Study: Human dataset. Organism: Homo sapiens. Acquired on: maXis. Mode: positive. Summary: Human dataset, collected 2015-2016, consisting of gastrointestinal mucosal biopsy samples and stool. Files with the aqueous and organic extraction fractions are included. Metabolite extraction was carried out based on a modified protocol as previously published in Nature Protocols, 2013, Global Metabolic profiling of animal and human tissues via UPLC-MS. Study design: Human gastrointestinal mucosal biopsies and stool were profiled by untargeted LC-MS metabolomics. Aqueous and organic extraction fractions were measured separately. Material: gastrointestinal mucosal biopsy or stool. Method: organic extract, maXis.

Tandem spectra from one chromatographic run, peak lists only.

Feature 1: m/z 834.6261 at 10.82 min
146.986[49]  164.997[8]  184.078[100]  185.083[6]  605.562[5]  629.577[11]  630.579[11]  645.609[5]  649.538[8]  650.544[7]  650.606[7]  651.556[43]  652.558[12]  652.625[7]  653.572[6]  773.536[4]  775.554[21]  776.557[10]  776.615[9]  777.587[8]  832.617[6]  834.622[34]

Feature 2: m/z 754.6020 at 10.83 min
133.107[4]  146.987[4]  163.154[4]  184.079[100]  203.188[4]  294.324[6]  295.325[3]  307.310[13]  361.286[23]  362.291[5]  363.303[28]  364.304[8]  365.311[4]  389.315[7]  391.330[4]  392.304[18]  542.510[6]  613.574[4]  614.574[4]  617.537[3]  666.514[5]  725.585[3]

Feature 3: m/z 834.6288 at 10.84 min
104.110[4]  125.006[5]  135.118[6]  146.986[29]  184.079[100]  184.107[7]  185.082[5]  341.318[5]  629.571[9]  630.576[5]  649.541[13]  650.544[6]  651.552[22]  652.559[13]  773.526[7]  774.596[5]  775.549[22]  776.554[11]  776.607[13]  777.568[6]  832.612[7]  834.628[36]

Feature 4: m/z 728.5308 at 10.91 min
146.972[13]  161.085[11]  184.066[94]  289.271[14]  294.306[13]  306.271[20]  307.283[13]  308.282[12]  337.261[89]  338.260[24]  339.275[100]  340.282[19]  392.279[36]  542.472[40]  543.471[45]  589.530[20]  591.533[15]  666.458[37]  667.457[23]  668.474[16]  725.527[14]  726.535[28]

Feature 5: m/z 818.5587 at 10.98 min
124.995[4]  184.065[100]  185.069[15]  186.070[5]  633.557[11]  634.557[6]

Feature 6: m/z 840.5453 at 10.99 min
95.083[4]  166.059[3]  184.066[100]  185.070[10]  185.125[3]  203.174[3]  267.256[3]  354.297[3]  577.506[4]  653.523[5]  654.579[4]  655.541[21]  656.546[11]  657.552[4]  658.493[4]  752.468[3]  778.581[4]  837.579[3]  837.652[4]  838.527[3]

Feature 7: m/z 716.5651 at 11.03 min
184.073[58]  252.267[22]  253.273[4]  254.248[4]  264.268[100]  265.271[18]  272.261[5]  282.281[12]  339.286[6]  340.290[4]  506.493[10]  518.493[29]  519.500[9]  520.509[4]  521.517[6]  536.505[19]  537.509[3]  698.557[7]  699.558[4]

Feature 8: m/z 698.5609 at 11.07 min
184.073[97]  228.918[13]  229.920[13]  252.268[34]  254.243[14]  264.269[100]  265.273[17]  266.278[20]  339.288[23]  375.675[14]  380.166[12]  434.162[14]  490.237[15]  518.490[26]  518.579[12]  519.495[14]  520.502[13]  537.507[17]  545.316[13]  564.217[13]  622.020[18]  668.692[15]

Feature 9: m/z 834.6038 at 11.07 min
109.100[5]  146.982[100]  184.073[90]  185.076[6]  267.267[6]  502.344[5]  522.366[5]  575.498[5]  629.553[24]  630.556[12]  649.518[10]  650.532[7]  651.534[57]  652.540[29]  652.601[4]  654.611[6]  773.523[5]  775.529[44]  776.534[21]  776.595[7]  777.535[8]  834.608[64]

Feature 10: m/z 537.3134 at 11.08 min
109.103[2]  119.088[4]  144.104[2]  144.986[2]  156.081[2]  162.950[3]  174.062[2]  179.105[2]  184.077[2]  189.004[2]  235.119[2]  239.061[2]  245.083[2]  265.278[2]  269.119[2]  321.194[2]  361.687[2]  383.923[2]  390.699[2]  394.105[2]  477.747[2]  537.313[100]

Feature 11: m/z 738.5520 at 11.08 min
96.092[3]  124.139[3]  124.997[2]  126.056[3]  133.125[2]  140.073[3]  147.074[2]  147.121[2]  169.112[2]  184.074[64]  185.077[11]  203.065[3]  286.031[3]  351.202[3]  484.328[3]  563.527[3]  576.490[4]  677.537[3]  681.489[4]  683.503[8]  735.570[3]  738.553[100]

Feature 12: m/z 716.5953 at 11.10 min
184.080[17]  252.278[18]  253.281[4]  264.279[100]  265.281[16]  272.267[4]  282.290[12]  506.511[8]  518.514[21]  519.516[10]  520.527[5]  536.525[18]  537.527[5]  698.585[6]

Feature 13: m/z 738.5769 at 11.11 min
146.985[4]  156.917[3]  184.079[45]  185.082[12]  186.084[5]  207.183[2]  257.260[3]  261.242[3]  361.286[4]  363.303[2]  450.262[3]  484.342[3]  537.552[4]  577.505[2]  601.566[2]  620.354[3]  671.797[3]  681.514[4]  683.537[3]  734.779[3]  735.619[2]  738.579[100]

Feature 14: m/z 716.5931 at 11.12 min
184.079[19]  252.277[23]  253.281[4]  264.278[100]  265.281[19]  272.267[5]  282.289[12]  506.511[7]  518.512[21]  519.516[10]  520.525[7]  536.522[17]  537.527[5]  698.583[4]

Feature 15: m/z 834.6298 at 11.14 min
135.121[6]  146.987[75]  147.986[5]  184.079[100]  185.081[6]  550.344[5]  577.539[5]  629.574[12]  630.572[12]  649.536[6]  650.544[5]  650.631[5]  651.555[63]  652.559[37]  653.560[11]  775.555[44]  776.561[25]  777.557[18]  778.573[5]  778.642[6]  832.600[5]  834.627[71]

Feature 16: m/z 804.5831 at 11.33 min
146.985[22]  184.079[100]  185.081[11]  465.254[3]  550.365[4]  603.552[5]  605.552[3]  619.502[3]  621.509[4]  625.536[14]  660.623[4]  661.637[3]  747.505[3]  749.531[8]  802.561[5]  804.578[8]

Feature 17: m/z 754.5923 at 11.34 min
95.086[4]  125.003[6]  133.105[5]  135.116[4]  138.056[4]  146.986[16]  159.126[4]  184.079[100]  185.082[4]  186.080[5]  307.310[7]  361.284[15]  363.298[31]  364.305[6]  392.305[9]  547.486[4]  569.470[6]  570.475[5]  613.569[5]  693.458[4]  694.473[5]  752.548[6]

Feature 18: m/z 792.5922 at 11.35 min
109.103[5]  121.104[7]  135.120[4]  146.987[4]  184.079[100]  185.082[18]  186.084[7]  247.250[4]  264.275[16]  265.262[10]  266.264[4]  267.275[5]  340.303[3]  341.314[6]  342.315[4]  352.292[7]  518.510[6]  536.518[3]  604.562[4]  605.569[95]  606.572[44]  607.576[12]

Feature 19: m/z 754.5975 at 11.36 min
146.986[9]  184.079[100]  185.084[4]  307.310[5]  308.315[3]  361.284[13]  362.290[4]  363.300[25]  364.303[8]  392.304[7]  393.313[4]  547.491[3]  569.473[6]  613.577[4]  614.586[4]  693.469[4]  752.547[3]

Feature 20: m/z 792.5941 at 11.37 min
95.087[5]  109.105[5]  146.985[4]  163.152[4]  165.169[4]  184.079[99]  185.082[12]  186.084[6]  247.252[5]  264.278[15]  265.260[9]  339.299[6]  341.313[10]  352.296[13]  518.516[5]  603.549[4]  605.570[100]  606.574[50]  607.581[10]  608.576[5]  655.582[4]  789.635[4]

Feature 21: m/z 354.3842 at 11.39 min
105.072[4]  115.098[4]  129.075[3]  133.105[4]  135.129[4]  144.143[4]  158.157[4]  184.080[13]  185.078[3]  214.031[4]  214.233[5]  257.808[4]  261.292[4]  264.274[5]  273.178[4]  281.278[4]  284.305[37]  285.308[8]  290.033[5]  300.323[4]  310.835[4]  354.384[100]

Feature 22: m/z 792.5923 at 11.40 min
95.090[5]  97.106[3]  111.119[4]  121.105[4]  125.002[4]  135.122[3]  184.078[99]  185.082[9]  186.083[9]  247.246[3]  264.278[15]  265.262[9]  267.277[8]  339.302[8]  341.315[9]  352.296[9]  354.312[4]  518.506[5]  536.520[7]  605.569[100]  606.575[46]  607.577[14]

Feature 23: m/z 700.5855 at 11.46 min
184.076[17]  252.272[12]  253.274[5]  256.263[6]  264.274[100]  265.276[23]  266.284[3]  282.283[16]  283.287[4]  339.300[5]  502.502[5]  504.522[4]  520.519[13]  521.525[6]  682.581[6]

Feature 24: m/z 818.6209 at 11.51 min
146.984[3]  184.078[100]  185.082[13]  186.081[6]  633.601[19]  634.603[7]

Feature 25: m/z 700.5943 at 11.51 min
68.886[4]  107.087[5]  184.078[38]  184.133[4]  252.274[18]  256.290[5]  264.276[100]  265.278[32]  266.286[6]  282.288[20]  283.296[11]  313.280[9]  339.300[13]  490.520[6]  491.517[4]  502.513[9]  504.520[6]  520.532[14]  521.525[6]  522.537[5]  537.320[4]  682.579[7]

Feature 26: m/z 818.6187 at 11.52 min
146.985[3]  184.079[100]  185.080[9]  186.082[4]  633.604[15]  634.605[11]

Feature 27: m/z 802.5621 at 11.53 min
117.072[3]  146.985[21]  184.079[100]  185.082[14]  186.081[4]  597.512[5]  598.518[4]  619.488[24]  620.495[17]  621.501[5]  659.617[7]  660.619[4]  743.480[22]  744.486[10]  745.490[4]  802.560[25]

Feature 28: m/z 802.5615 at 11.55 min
125.002[5]  146.986[25]  184.078[100]  185.083[7]  308.302[3]  313.282[5]  597.507[12]  598.513[4]  619.489[45]  620.494[15]  621.499[9]  659.619[6]  660.619[3]  743.484[30]  744.488[14]  745.494[5]  800.634[5]  802.564[22]

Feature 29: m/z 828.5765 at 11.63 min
125.003[5]  146.985[37]  184.078[100]  185.081[5]  203.186[4]  337.283[6]  465.249[4]  489.249[6]  605.564[3]  623.521[7]  624.524[9]  645.504[52]  645.582[4]  646.508[20]  647.510[6]  769.502[27]  770.503[15]  771.506[6]  828.576[32]

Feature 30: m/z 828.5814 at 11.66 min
146.986[73]  147.991[4]  165.000[4]  184.079[77]  185.083[5]  263.247[4]  337.285[15]  391.291[3]  465.259[5]  489.253[5]  502.344[3]  548.330[4]  623.523[13]  624.535[8]  645.507[100]  646.511[45]  647.513[16]  769.505[56]  770.505[29]  771.509[14]  772.511[3]  828.582[61]

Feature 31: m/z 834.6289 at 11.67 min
125.004[4]  146.986[35]  184.079[100]  185.082[5]  186.083[5]  491.268[4]  502.340[5]  526.343[5]  629.574[4]  647.519[4]  648.519[3]  651.557[19]  652.556[5]  653.568[4]  771.514[3]  773.526[3]  775.550[14]  776.554[6]  777.555[6]  830.605[3]  832.612[5]  834.629[19]

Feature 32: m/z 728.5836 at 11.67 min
93.077[8]  107.087[8]  125.001[9]  128.110[8]  131.095[8]  138.058[9]  184.079[100]  185.081[13]  186.084[8]  264.273[12]  266.265[7]  282.292[7]  289.296[9]  307.307[13]  307.365[7]  337.286[17]  338.289[13]  339.302[34]  340.304[10]  393.312[9]  585.506[9]  589.568[12]

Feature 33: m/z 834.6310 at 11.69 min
146.986[24]  184.079[100]  185.081[8]  575.523[5]  576.523[3]  577.542[4]  629.577[4]  630.579[3]  651.559[15]  652.560[11]  653.561[4]  771.519[3]  773.547[3]  775.552[11]  776.553[5]  777.554[3]  832.616[3]  834.633[17]

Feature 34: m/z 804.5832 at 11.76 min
146.986[19]  184.080[100]  185.083[4]  599.525[6]  621.509[14]  622.513[7]  745.507[9]  746.510[5]  804.582[12]

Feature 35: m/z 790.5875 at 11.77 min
109.105[3]  184.080[100]  185.083[15]  265.262[4]  339.305[4]  341.320[4]  352.298[5]  603.557[4]  604.560[5]  605.573[38]  606.578[16]  787.632[4]

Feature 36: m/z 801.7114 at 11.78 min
146.986[34]  184.080[100]  185.083[6]  465.258[4]  502.348[3]  599.527[8]  621.507[34]  622.508[10]  745.506[20]  746.508[7]

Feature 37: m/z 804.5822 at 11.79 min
146.986[20]  184.080[100]  185.082[5]  599.526[6]  621.509[15]  622.512[7]  745.506[10]  746.509[5]  804.583[14]

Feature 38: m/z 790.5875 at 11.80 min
184.080[100]  185.083[12]  186.084[4]  265.263[4]  267.277[3]  341.317[3]  352.297[4]  603.557[6]  605.572[38]  606.575[17]  607.581[4]  787.636[4]

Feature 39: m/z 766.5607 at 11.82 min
109.105[7]  131.089[7]  146.986[50]  184.079[100]  185.081[7]  239.244[7]  282.288[7]  313.283[10]  354.290[7]  561.507[10]  563.561[7]  583.488[18]  584.496[8]  623.524[96]  624.527[41]  625.531[8]  627.555[9]  628.559[5]  707.487[15]  708.491[6]  709.534[16]  766.564[19]

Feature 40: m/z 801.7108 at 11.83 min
146.985[14]  184.079[100]  185.082[9]  599.522[5]  621.507[13]  622.506[5]  659.617[3]  745.504[11]

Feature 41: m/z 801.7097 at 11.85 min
146.986[13]  184.079[100]  185.081[6]  599.523[4]  621.506[13]  622.510[4]  745.503[6]

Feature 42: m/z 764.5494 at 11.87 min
105.073[5]  109.103[5]  117.075[5]  119.087[4]  123.120[4]  131.089[6]  133.104[4]  143.089[4]  146.986[11]  184.079[72]  185.083[5]  239.244[6]  282.288[4]  313.285[9]  354.291[8]  385.286[4]  577.537[4]  583.493[7]  623.525[100]  624.527[45]  625.529[13]  707.488[4]

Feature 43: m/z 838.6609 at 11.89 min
125.000[5]  146.985[6]  184.079[100]  185.082[11]  575.522[18]  576.525[14]  653.563[6]  655.588[4]  838.660[5]

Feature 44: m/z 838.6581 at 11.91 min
125.004[4]  146.985[4]  184.078[100]  185.081[6]  227.210[3]  575.521[14]  576.524[12]  653.560[3]  655.580[4]  838.661[5]

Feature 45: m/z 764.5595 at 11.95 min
146.988[4]  184.081[100]  185.084[11]  239.244[3]  623.532[23]  624.535[9]  625.545[5]  762.633[4]

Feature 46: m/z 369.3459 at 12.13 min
95.083[22]  105.068[44]  107.084[29]  109.099[19]  119.083[19]  121.098[26]  123.114[18]  131.082[18]  133.099[39]  135.113[70]  136.116[14]  145.100[17]  147.114[100]  149.130[32]  159.114[22]  161.130[72]  162.130[18]  173.129[14]  175.144[45]  189.158[26]  215.176[24]  369.347[43]

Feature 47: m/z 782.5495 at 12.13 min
124.995[17]  184.071[100]  185.069[41]  186.070[7]  782.544[29]

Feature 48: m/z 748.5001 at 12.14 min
117.065[4]  119.079[5]  131.080[4]  135.110[5]  145.095[5]  159.110[4]  184.065[75]  185.068[4]  201.151[5]  266.273[10]  267.276[6]  279.256[15]  284.282[5]  364.248[23]  365.248[7]  385.259[100]  386.263[33]  387.263[8]  605.527[19]  606.532[9]  607.483[7]  746.578[4]

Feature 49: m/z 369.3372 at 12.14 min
93.067[17]  95.081[24]  105.064[43]  107.081[23]  109.097[37]  119.079[31]  121.096[21]  131.079[18]  133.094[48]  135.110[30]  145.098[21]  147.111[100]  148.112[18]  149.122[19]  159.109[17]  161.125[46]  173.127[22]  175.139[50]  179.166[18]  189.156[21]  273.248[17]  369.337[45]

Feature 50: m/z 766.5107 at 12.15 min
95.081[6]  117.063[4]  119.080[4]  124.993[4]  133.098[3]  135.110[6]  184.066[100]  185.069[10]  203.171[16]  265.242[7]  266.246[4]  269.215[4]  330.266[7]  331.267[3]  339.276[43]  340.280[11]  341.294[4]  361.262[4]  393.283[3]  625.495[86]  626.498[52]  627.503[13]

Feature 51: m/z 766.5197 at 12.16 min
105.066[4]  109.097[4]  119.081[4]  124.995[5]  131.083[4]  133.097[6]  135.114[5]  184.068[88]  185.071[8]  186.071[5]  203.173[11]  265.244[9]  269.221[4]  308.284[4]  330.272[7]  339.281[46]  340.283[15]  361.263[6]  393.287[4]  625.502[100]  626.506[53]  627.509[12]

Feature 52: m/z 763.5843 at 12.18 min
184.069[100]  185.071[22]  186.072[10]  625.502[4]  760.556[5]

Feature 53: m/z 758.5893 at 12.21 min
125.001[17]  184.080[100]  185.079[46]  186.080[6]  758.585[25]

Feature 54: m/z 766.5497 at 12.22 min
131.087[4]  135.119[5]  146.984[4]  184.075[100]  185.078[12]  186.081[5]  203.180[5]  265.254[6]  330.283[4]  339.294[16]  340.298[7]  393.308[3]  575.513[3]  597.495[5]  625.528[41]  626.532[17]  627.536[8]  721.493[4]  758.577[4]  763.615[3]

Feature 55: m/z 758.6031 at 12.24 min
125.003[16]  184.083[100]  185.082[45]  186.083[6]  758.597[28]

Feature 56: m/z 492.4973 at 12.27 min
96.084[5]  121.099[4]  124.031[3]  171.005[4]  175.972[3]  184.083[5]  216.769[5]  224.242[16]  225.241[4]  236.246[100]  237.248[20]  240.260[4]  254.261[25]  255.264[4]  256.276[7]  264.277[23]  279.895[6]  282.286[3]  310.329[4]  434.310[5]  439.825[6]  489.343[4]

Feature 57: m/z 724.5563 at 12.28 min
95.090[7]  105.073[8]  109.104[7]  117.073[7]  119.089[10]  121.105[8]  129.058[8]  133.106[7]  157.106[7]  171.125[7]  184.080[77]  185.084[7]  203.187[14]  266.293[14]  269.237[9]  279.281[13]  361.288[100]  362.291[32]  363.292[8]  364.275[34]  484.297[7]  583.530[12]

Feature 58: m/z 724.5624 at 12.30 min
105.074[6]  119.090[8]  121.106[7]  129.060[7]  131.091[5]  133.106[9]  135.122[5]  147.121[6]  157.109[6]  184.081[22]  185.082[6]  185.138[6]  203.188[16]  266.296[10]  269.238[6]  279.281[17]  330.293[5]  361.291[100]  362.294[27]  364.279[34]  365.280[9]  583.533[12]

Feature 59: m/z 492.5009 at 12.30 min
135.124[10]  141.170[5]  155.117[7]  170.999[6]  184.081[6]  185.086[6]  224.246[9]  225.254[4]  226.183[5]  236.248[100]  237.250[9]  238.251[7]  252.284[5]  254.258[16]  255.256[5]  258.043[5]  264.282[23]  266.284[5]  296.115[4]  309.187[5]  463.510[4]  492.503[7]

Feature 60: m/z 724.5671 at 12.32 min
95.090[5]  105.074[5]  119.091[7]  121.107[6]  129.061[5]  131.092[6]  133.107[7]  135.123[5]  145.108[4]  147.125[5]  184.083[21]  203.189[15]  204.195[4]  266.298[12]  269.240[11]  279.282[13]  361.293[100]  362.296[26]  364.279[32]  365.283[8]  438.319[6]  583.538[12]

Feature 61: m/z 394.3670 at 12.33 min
106.069[1]  134.103[21]  135.106[3]  150.987[1]  171.002[1]  173.020[1]  186.151[1]  186.841[1]  236.164[1]  280.967[1]  282.237[1]  283.063[1]  322.143[1]  322.273[3]  323.277[5]  323.326[1]  324.272[3]  327.880[1]  343.814[1]  345.386[1]  371.271[1]  394.367[100]

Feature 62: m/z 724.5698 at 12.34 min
95.090[4]  105.075[5]  109.107[4]  119.092[8]  121.107[6]  129.061[5]  133.107[7]  147.124[4]  157.109[5]  161.139[5]  184.083[13]  203.191[15]  266.299[14]  269.241[7]  279.284[16]  280.285[5]  330.298[5]  361.295[100]  362.298[27]  364.281[28]  365.284[7]  583.540[8]

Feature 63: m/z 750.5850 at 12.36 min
109.106[5]  121.109[5]  123.124[7]  133.107[6]  135.124[6]  147.126[5]  184.083[37]  185.085[7]  203.188[5]  266.299[9]  279.284[20]  361.292[31]  362.298[5]  364.282[24]  385.296[18]  387.310[100]  388.314[32]  389.320[12]  392.314[5]  606.586[14]  609.557[9]  610.557[6]
